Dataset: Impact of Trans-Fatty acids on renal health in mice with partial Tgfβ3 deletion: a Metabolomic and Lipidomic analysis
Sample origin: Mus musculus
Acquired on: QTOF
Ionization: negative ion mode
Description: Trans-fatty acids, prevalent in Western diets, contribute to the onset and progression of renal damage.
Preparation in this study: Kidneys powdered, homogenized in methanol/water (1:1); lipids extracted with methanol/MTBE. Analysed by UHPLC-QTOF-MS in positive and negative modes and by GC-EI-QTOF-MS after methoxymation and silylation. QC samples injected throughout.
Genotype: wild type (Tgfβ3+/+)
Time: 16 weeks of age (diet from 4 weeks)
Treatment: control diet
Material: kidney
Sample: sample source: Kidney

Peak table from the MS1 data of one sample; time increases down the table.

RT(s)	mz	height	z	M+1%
944	798.398	1.7e3	1	49
944	297.047	1.2e3	-	-
945	806.427	2.8e3	1	53
945	797.400	2.0e3	-	-
945	782.418	9.7e2	-	-
946	861.592	3.1e3	-	-
947	761.575	1.6e3	-	-
947	762.563	1.2e3	-	-
947	151.923	9.5e2	-	-
950	815.601	9.4e2	-	-
951	99.945	1.3e3	-	-
951	68.996	1.2e3	-	-
952	797.533	2.3e3	1	58
952	156.996	1.0e3	-	-
953	899.581	3.0e3	-	-
954	1014.709	2.0e3	1	69
954	814.591	2.0e3	-	-
954	844.561	9.7e2	-	-
954	123.005	9.5e2	-	-
955	976.520	1.2e3	-	-
955	871.572	1.1e3	-	-
955	965.136	1.1e3	-	-
956	636.557	1.2e3	-	-
957	833.597	2.5e3	-	-
957	795.566	1.0e3	-	-
958	243.890	1.5e3	-	-
958	1000.519	1.4e3	1	71
958	126.936	1.0e3	-	-
959	809.610	2.1e3	-	-
959	355.988	1.3e3	-	-
959	991.566	1.0e3	-	-
959	210.949	1.0e3	-	-
960	966.561	1.7e3	1	56
960	1042.670	1.3e3	1	80
960	256.935	1.2e3	-	-
960	886.549	1.0e3	-	-
961	1007.539	1.4e3	1	86
961	1031.536	1.4e3	1	75
961	900.575	1.3e3	-	-
961	239.904	1.1e3	-	-
